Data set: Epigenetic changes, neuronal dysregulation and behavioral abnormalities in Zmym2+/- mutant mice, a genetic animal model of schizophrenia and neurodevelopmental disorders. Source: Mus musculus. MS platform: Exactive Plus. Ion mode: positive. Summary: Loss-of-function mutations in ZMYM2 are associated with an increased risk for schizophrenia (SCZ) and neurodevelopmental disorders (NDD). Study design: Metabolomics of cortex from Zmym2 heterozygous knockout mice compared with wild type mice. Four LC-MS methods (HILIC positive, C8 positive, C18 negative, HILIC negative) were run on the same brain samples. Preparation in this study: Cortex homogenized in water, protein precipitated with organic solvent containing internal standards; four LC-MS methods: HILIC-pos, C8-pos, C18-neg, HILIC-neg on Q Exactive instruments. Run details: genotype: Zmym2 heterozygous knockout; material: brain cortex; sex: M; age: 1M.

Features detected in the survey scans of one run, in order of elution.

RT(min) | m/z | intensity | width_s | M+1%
9.77 | 581.551 | 4.5e5 | 4 | 43
9.77 | 339.289 | 3.4e5 | 4 | -
9.77 | 563.541 | 1.2e5 | 3 | -
9.77 | 240.268 | 8.3e4 | 4 | -
9.77 | 647.580 | 8.1e4 | 4 | -
9.77 | 866.589 | 7.8e4 | 7 | -
9.77 | 950.642 | 7.4e4 | 5 | -
9.77 | 851.642 | 7.3e4 | 3 | -
9.78 | 612.593 | 2.7e5 | 4 | 48
9.78 | 598.577 | 1.6e5 | 4 | 42
9.78 | 660.592 | 9.0e4 | 4 | -
9.78 | 617.491 | 8.3e4 | 4 | -
9.78 | 696.503 | 7.9e4 | 35 | -
9.78 | 651.533 | 2.5e5 | 4 | 43
9.78 | 903.653 | 1.4e5 | 3 | 74
9.78 | 858.679 | 9.4e4 | 6 | -
9.78 | 920.643 | 2.2e5 | 4 | 53
9.78 | 646.577 | 1.8e5 | 4 | -
9.78 | 906.618 | 1.8e5 | 5 | 46
9.78 | 685.435 | 1.7e5 | 10 | -
9.78 | 830.604 | 1.0e5 | 4 | 57
9.78 | 382.301 | 8.1e4 | 8 | -
9.79 | 998.290 | 1.3e5 | 4 | 88
9.80 | 426.319 | 1.2e5 | 3 | -
9.80 | 783.572 | 1.3e5 | 21 | -
9.80 | 570.437 | 9.7e4 | 26 | -
9.80 | 656.597 | 9.6e4 | 7 | -
9.81 | 816.691 | 6.0e5 | 5 | -
9.81 | 653.548 | 1.4e5 | 3 | -
9.81 | 556.530 | 1.2e5 | 4 | -
9.81 | 850.570 | 1.1e5 | 4 | -
9.81 | 670.577 | 3.4e5 | 3 | 43
9.81 | 828.588 | 2.6e5 | 3 | 56
9.81 | 569.433 | 1.1e5 | 9 | -
9.81 | 385.274 | 7.2e4 | 3 | -
9.82 | 675.532 | 5.0e5 | 3 | 53
9.82 | 252.046 | 2.3e5 | 9 | -
9.82 | 780.668 | 1.8e5 | 4 | 56
9.82 | 691.506 | 1.2e5 | 2 | 37
9.82 | 554.462 | 1.2e5 | 10 | -
9.82 | 561.486 | 7.6e4 | 3 | -
9.82 | 744.590 | 2.6e5 | 4 | 47
9.82 | 817.694 | 2.4e5 | 4 | 31
9.82 | 836.634 | 1.8e5 | 3 | 59
9.82 | 684.593 | 1.6e5 | 3 | 37
9.82 | 283.263 | 9.0e4 | 258 | -
9.82 | 686.439 | 8.5e4 | 10 | -
9.83 | 553.460 | 3.2e5 | 10 | -
9.83 | 800.617 | 3.2e5 | 5 | 53
9.83 | 922.770 | 8.8e4 | 8 | -
9.83 | 664.588 | 2.0e5 | 4 | -
9.84 | 660.569 | 1.0e5 | 2 | -
9.84 | 749.590 | 9.4e4 | 3 | -
9.84 | 804.263 | 8.5e4 | 5 | 72
9.84 | 949.624 | 8.3e4 | 3 | -
9.84 | 655.567 | 8.1e4 | 4 | -
9.84 | 661.573 | 7.5e4 | 1 | -
9.84 | 864.646 | 4.0e5 | 7 | 63
9.84 | 758.649 | 1.4e5 | 9 | -
9.84 | 577.481 | 1.1e5 | 6 | -
9.84 | 732.648 | 1.0e5 | 3 | 45
9.84 | 678.603 | 8.2e4 | 4 | -
9.84 | 946.596 | 7.7e4 | 3 | -
9.85 | 661.517 | 4.5e5 | 3 | 42
9.85 | 908.649 | 4.4e5 | 3 | 45
9.85 | 604.603 | 3.2e5 | 4 | 52
9.85 | 677.548 | 2.8e5 | 4 | 41
9.85 | 606.552 | 9.2e4 | 4 | -
9.85 | 952.613 | 2.0e5 | 3 | 54
9.86 | 744.634 | 1.4e5 | 6 | 52
9.86 | 686.609 | 1.1e5 | 5 | -
9.86 | 339.289 | 3.5e5 | 4 | -
9.86 | 623.560 | 8.1e4 | 4 | -
9.86 | 824.698 | 3.9e5 | 3 | 64
9.86 | 695.558 | 3.1e5 | 3 | 37
9.86 | 605.550 | 2.0e5 | 4 | -
9.86 | 673.596 | 1.2e5 | 4 | -
9.86 | 342.309 | 7.2e4 | 4 | -
9.86 | 626.499 | 7.2e4 | 20 | -
9.87 | 804.648 | 2.8e5 | 4 | 52
9.87 | 627.532 | 2.7e5 | 3 | 28
9.87 | 636.592 | 1.4e5 | 4 | 66
9.87 | 930.634 | 1.2e5 | 6 | -
9.87 | 568.458 | 9.4e4 | 28 | -
9.87 | 705.621 | 8.6e4 | 2 | -
9.87 | 622.577 | 2.6e5 | 3 | 35
9.87 | 668.348 | 1.1e5 | 39 | -
9.87 | 340.293 | 7.6e4 | 4 | -
9.88 | 690.603 | 4.1e5 | 3 | 42
9.88 | 672.592 | 2.4e5 | 4 | -
9.88 | 586.541 | 1.9e5 | 21 | -
9.88 | 629.550 | 1.4e5 | 5 | 47
9.88 | 638.608 | 9.3e4 | 4 | -
9.88 | 458.384 | 7.6e4 | 26 | -
9.88 | 789.684 | 6.3e5 | 3 | 47
9.88 | 935.653 | 4.3e5 | 4 | 60
9.88 | 646.577 | 2.8e5 | 3 | 41
9.88 | 912.643 | 2.4e5 | 3 | 55
9.88 | 660.593 | 1.4e5 | 3 | 56
9.88 | 704.619 | 1.4e5 | 3 | -
9.88 | 542.442 | 1.1e5 | 5 | -
9.88 | 890.666 | 1.1e5 | 3 | 68
9.88 | 612.520 | 7.7e4 | 22 | -
9.88 | 598.468 | 7.7e4 | 5 | -
9.88 | 757.637 | 7.4e4 | 5 | -
9.88 | 785.669 | 7.2e4 | 12 | -
9.88 | 365.305 | 7.0e4 | 62 | -
9.89 | 918.661 | 4.3e5 | 4 | 62
9.89 | 666.640 | 3.7e5 | 4 | 54
9.89 | 572.525 | 3.1e5 | 8 | 36
9.89 | 848.167 | 1.8e5 | 3 | 61
9.89 | 962.688 | 1.6e5 | 4 | 53
9.89 | 929.634 | 1.3e5 | 4 | -
9.89 | 607.566 | 1.1e5 | 3 | -
9.89 | 926.660 | 1.0e5 | 4 | 57
9.89 | 568.494 | 9.2e4 | 13 | -
9.89 | 554.480 | 8.7e4 | 38 | -
9.89 | 444.368 | 7.8e4 | 29 | -
9.89 | 624.591 | 7.7e4 | 3 | -
9.89 | 986.648 | 7.5e4 | 3 | -
9.89 | 651.533 | 1.7e5 | 5 | -
9.89 | 598.541 | 1.4e5 | 10 | 48
9.89 | 361.274 | 1.1e5 | 3 | -
9.89 | 640.514 | 8.8e4 | 7 | -
9.89 | 839.703 | 8.3e4 | 3 | -
9.90 | 756.633 | 1.3e5 | 7 | -
9.90 | 747.611 | 7.3e4 | 4 | -
9.90 | 782.568 | 1.8e5 | 18 | -
9.90 | 832.704 | 1.3e5 | 4 | -
9.90 | 413.363 | 7.3e4 | 46 | -
9.90 | 706.683 | 1.7e5 | 4 | 57
9.91 | 686.583 | 2.1e5 | 5 | 52
9.91 | 934.628 | 8.5e4 | 4 | -
9.92 | 847.683 | 8.2e4 | 5 | -
9.93 | 816.702 | 3.6e5 | 4 | 30
9.93 | 774.637 | 3.2e5 | 4 | 48
9.93 | 837.680 | 1.3e5 | 3 | -
9.93 | 777.561 | 8.1e4 | 9 | -
9.93 | 876.690 | 7.1e5 | 4 | 54
9.93 | 855.714 | 1.8e5 | 4 | -
9.93 | 667.607 | 1.8e5 | 4 | 21
9.93 | 653.548 | 1.2e5 | 5 | -
9.93 | 824.618 | 1.1e5 | 3 | -
9.93 | 439.379 | 1.1e5 | 44 | -
9.93 | 465.467 | 7.3e4 | 7 | -
9.94 | 482.493 | 8.9e4 | 6 | -
9.94 | 888.646 | 7.8e4 | 3 | -
9.94 | 754.573 | 1.9e5 | 3 | 55
9.94 | 680.619 | 1.2e5 | 5 | 52
9.95 | 671.559 | 3.9e5 | 5 | 48
9.95 | 677.513 | 1.1e5 | 5 | 52
9.95 | 822.680 | 4.6e5 | 3 | 48
9.95 | 666.604 | 3.2e5 | 4 | -
9.95 | 798.638 | 1.0e5 | 5 | 53
9.95 | 661.539 | 4.8e5 | 5 | 43
9.95 | 800.698 | 1.9e5 | 4 | -
9.95 | 624.629 | 1.3e5 | 3 | 49
9.95 | 612.557 | 9.3e4 | 18 | -
9.97 | 831.608 | 1.5e5 | 3 | 46
9.97 | 646.611 | 9.7e4 | 4 | -
9.97 | 686.439 | 8.0e4 | 8 | -
9.97 | 243.942 | 7.2e4 | 6 | -
9.97 | 868.680 | 4.6e5 | 6 | -
9.97 | 852.589 | 1.2e5 | 4 | 56
9.97 | 870.687 | 7.8e4 | 5 | -
9.98 | 830.605 | 2.7e5 | 4 | -
9.99 | 869.684 | 2.5e5 | 6 | -
9.99 | 914.634 | 1.3e5 | 3 | 66
9.99 | 936.617 | 3.5e5 | 3 | 61
9.99 | 810.633 | 3.2e5 | 4 | 38
9.99 | 930.602 | 9.3e4 | 4 | 53
9.99 | 830.664 | 7.1e5 | 4 | 52
9.99 | 790.677 | 4.4e5 | 3 | 52
9.99 | 827.700 | 1.2e5 | 4 | -
9.99 | 1021.596 | 8.1e4 | 3 | -
10.00 | 800.654 | 3.2e5 | 5 | 45
10.01 | 802.570 | 4.5e5 | 5 | 51
10.01 | 650.645 | 4.0e5 | 3 | 47
10.01 | 690.637 | 1.2e5 | 3 | 47
10.01 | 838.686 | 1.1e5 | 2 | -
10.01 | 870.557 | 9.1e4 | 4 | -
10.01 | 582.474 | 8.2e4 | 27 | -
10.01 | 652.515 | 7.4e4 | 16 | -
10.01 | 892.684 | 2.5e5 | 2 | 61
10.01 | 632.634 | 2.1e5 | 4 | 46
10.01 | 824.653 | 8.3e4 | 6 | -
10.02 | 771.654 | 7.2e4 | 6 | -
10.02 | 843.740 | 4.9e5 | 3 | 60
10.02 | 668.655 | 3.2e5 | 4 | 60
10.02 | 919.658 | 1.9e5 | 3 | 52
10.02 | 902.668 | 1.8e5 | 3 | 55
10.02 | 896.651 | 1.0e5 | 4 | 53
10.03 | 887.548 | 1.5e5 | 5 | -
10.03 | 796.554 | 7.9e4 | 5 | -
10.03 | 946.694 | 7.1e4 | 2 | -
10.03 | 621.630 | 1.2e5 | 4 | -
10.03 | 770.650 | 9.4e4 | 11 | -
10.03 | 894.695 | 9.3e4 | 6 | -
10.04 | 856.678 | 3.3e5 | 4 | 60
10.04 | 849.274 | 9.0e4 | 3 | 74
